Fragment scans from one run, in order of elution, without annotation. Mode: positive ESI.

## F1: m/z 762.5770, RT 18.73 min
184.0300 999
184.9922 465
185.9917 411
186.9991 73

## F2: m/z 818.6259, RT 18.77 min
184.0325 999
759.4241 103
760.5930 339
780.6318 74

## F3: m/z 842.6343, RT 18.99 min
146.9814 241
184.0731 999
637.5184 128
659.5001 729
783.4862 111

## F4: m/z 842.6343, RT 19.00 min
184.1208 44
659.6097 171
783.5272 999
784.6321 708

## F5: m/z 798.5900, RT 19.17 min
184.0069 999
185.0502 246
186.0175 78

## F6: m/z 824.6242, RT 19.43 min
184.0731 999
185.0768 151
186.0766 63
198.0882 140

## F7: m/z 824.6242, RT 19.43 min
184.0140 76
544.2047 73
641.5264 41
764.4816 71
765.4911 829
766.5422 999
824.6130 110

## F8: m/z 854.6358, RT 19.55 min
502.3884 51
528.3542 85
550.3223 44
649.3004 122
655.6606 91
671.4240 388
793.7344 47
794.6354 308
795.6203 400
796.6416 999
806.5264 81
835.7758 41
836.6380 72
837.6379 106

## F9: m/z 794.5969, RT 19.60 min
184.0270 921
185.0176 166
527.3258 67
528.3298 42
611.4974 226
735.4860 999

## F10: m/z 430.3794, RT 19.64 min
136.1440 49
163.1024 66
164.0821 424
165.0885 775
166.0968 83
205.1009 497
219.1312 50
387.3384 127
401.3481 68
402.3714 42
411.3704 62
412.4451 53
430.3842 999

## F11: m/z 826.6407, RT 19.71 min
184.0255 508
185.0623 41
462.4314 115
464.3805 112
627.3986 99
641.5593 53
643.4460 96
764.6550 79
766.5598 63
767.5043 999
768.6033 473
771.1175 46
790.6996 146
791.6091 61
794.5321 69
807.7940 45
808.7250 181

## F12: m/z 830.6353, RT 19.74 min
91.0023 51
92.8730 60
104.1063 79
137.0488 55
146.9817 289
184.0728 999
185.0752 89
227.9814 55
244.0484 69
247.2433 55
258.1303 52
445.2681 227
451.9626 75
563.8293 62
590.3215 59
610.6667 68
647.4366 972
647.5685 486
650.6887 71
771.5551 110

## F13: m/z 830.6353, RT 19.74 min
184.0793 51
504.3209 115
647.5009 363
770.8026 78
771.5287 999
772.5606 584
790.6801 49
830.6331 70

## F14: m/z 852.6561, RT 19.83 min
146.9827 74
170.9348 57
184.0731 999
223.7800 54
256.2534 62
322.0551 48
329.3310 46
351.6671 73
490.3575 74
492.5569 58
495.8901 73
611.5090 76
663.1675 51
709.6981 54

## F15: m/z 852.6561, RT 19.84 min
184.0916 114
393.1034 47
464.3255 86
465.3744 63
490.3384 179
669.4009 146
724.2304 44
728.7541 47
792.5594 147
793.5400 621
794.6115 999
816.7492 165
817.5134 106
829.7426 55
833.3441 55
834.5554 112
835.5788 74

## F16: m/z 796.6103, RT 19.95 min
184.0518 999
185.0405 236
186.0121 83
753.5688 87

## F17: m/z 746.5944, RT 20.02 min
184.0549 999
185.0128 161
703.4791 149

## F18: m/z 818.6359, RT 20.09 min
184.1005 243
458.3580 54
758.6216 94
759.5933 291
760.6252 999

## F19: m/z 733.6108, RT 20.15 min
184.0733 999
185.0097 164
714.5396 148

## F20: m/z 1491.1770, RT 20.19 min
731.6066 568
760.6132 862
774.6431 91
943.6729 999

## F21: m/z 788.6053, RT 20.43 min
184.0307 999
185.0393 256
186.0445 101

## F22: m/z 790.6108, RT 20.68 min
184.0731 999
185.0767 427
186.0774 415
187.0810 91

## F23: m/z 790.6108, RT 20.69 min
184.0071 999
185.0018 496
186.0294 528
187.0271 112

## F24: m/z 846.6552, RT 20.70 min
183.9861 999
663.5446 57
786.5537 46
787.5012 313
788.5443 948
808.4864 435
809.6883 67

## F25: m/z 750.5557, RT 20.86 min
146.9817 94
184.0733 999
185.0769 247
186.0777 111
413.9798 41
439.1830 53
495.2333 43
551.3268 63

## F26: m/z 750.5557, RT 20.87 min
184.0092 999
185.0671 275
186.0549 68
359.2755 102
361.2457 181
364.3055 466
387.1987 170
390.2471 607
390.8580 48
392.3298 403
609.4857 250
625.4963 470
626.4333 624
651.5569 58
663.3812 418
664.2742 112
706.4078 58
707.4195 85
732.5202 245

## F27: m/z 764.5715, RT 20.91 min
183.9983 47
186.1622 59
343.3091 47
361.3984 247
378.3588 999
379.3337 47
387.3712 452
404.2589 933
479.2635 86
609.6229 56
623.5416 59
663.4944 278
665.6379 40
705.6581 43
746.6290 334

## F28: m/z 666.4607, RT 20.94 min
440.2067 93
441.2100 195
442.2117 122
495.2662 45
496.2694 325
497.2717 984
498.2746 999
552.3297 75
553.3350 403
554.3378 703
609.3975 55
610.4007 159

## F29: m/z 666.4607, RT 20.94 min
553.3135 117
554.3267 171
608.6156 41
609.5751 412
610.3876 999

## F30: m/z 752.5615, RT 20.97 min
363.2739 223
364.2009 71
389.6703 72
390.3021 593
391.3732 45
611.5507 999
627.5041 74
708.5408 48
734.6120 122

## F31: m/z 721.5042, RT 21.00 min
184.0936 999
185.1201 190
186.1143 164
187.1608 46
225.2595 224
478.4227 144
479.3499 60
480.3575 122
596.7403 65
663.5337 65
664.3542 78
665.0460 236
704.7822 49

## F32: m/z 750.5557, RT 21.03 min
184.1088 151
361.3627 131
364.1598 72
390.2910 999
391.1104 47
608.8514 66
609.6613 63
625.6093 182
626.7263 147
663.4205 101
664.4987 78
707.6506 98
732.5124 75

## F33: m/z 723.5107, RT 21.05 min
184.1013 123
185.1075 54
598.9072 52
599.5854 56
603.6260 102
607.4356 58
625.5605 999
663.4556 390
664.5665 291
705.5255 154

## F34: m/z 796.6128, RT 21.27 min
184.0366 999
185.0389 179
186.0621 59
526.3583 47
527.3726 93
528.4114 48
736.6337 47
737.5741 165

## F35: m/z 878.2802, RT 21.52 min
237.0537 247
607.1782 96
818.6501 111
819.6274 123
828.5566 143
829.2689 999

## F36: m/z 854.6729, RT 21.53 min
104.1073 61
136.0058 68
137.8788 52
139.9595 50
158.0689 57
184.0731 999
202.9131 43
240.8751 56
244.0750 82
284.0520 59
314.8759 44
412.9640 48
428.2680 49
441.9109 47
470.0819 49
492.3792 252
548.9705 42
673.4231 51
822.4904 58

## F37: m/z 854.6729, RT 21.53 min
183.9848 98
243.8385 54
309.3334 98
490.3109 53
492.3666 417
506.3644 43
507.4970 44
566.3623 44
671.5858 200
702.5182 41
713.4597 99
769.6832 82
792.9271 40
793.6480 161
794.6234 244
795.5172 999
796.5891 695
811.3909 42
812.4531 56
818.5682 262
819.6830 145
836.6324 252
837.5241 465

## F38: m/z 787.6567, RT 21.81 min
184.0530 999
185.0478 215
186.0885 162
769.6373 183

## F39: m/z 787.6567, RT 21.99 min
184.0519 999
185.0562 240
186.0537 92
769.7778 271

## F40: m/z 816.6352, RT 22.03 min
184.0028 999
185.0161 190
186.0005 72

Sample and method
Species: Homo sapiens
Study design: Plasma lipidomics of two patient cohorts sampled before and one hour after an intervention: exercise treadmill testing or a planned myocardial infarction. Each patient serves as their own control.
Extract: modified Folch chloroform/methanol
Method: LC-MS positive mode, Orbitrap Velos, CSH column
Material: plasma
Data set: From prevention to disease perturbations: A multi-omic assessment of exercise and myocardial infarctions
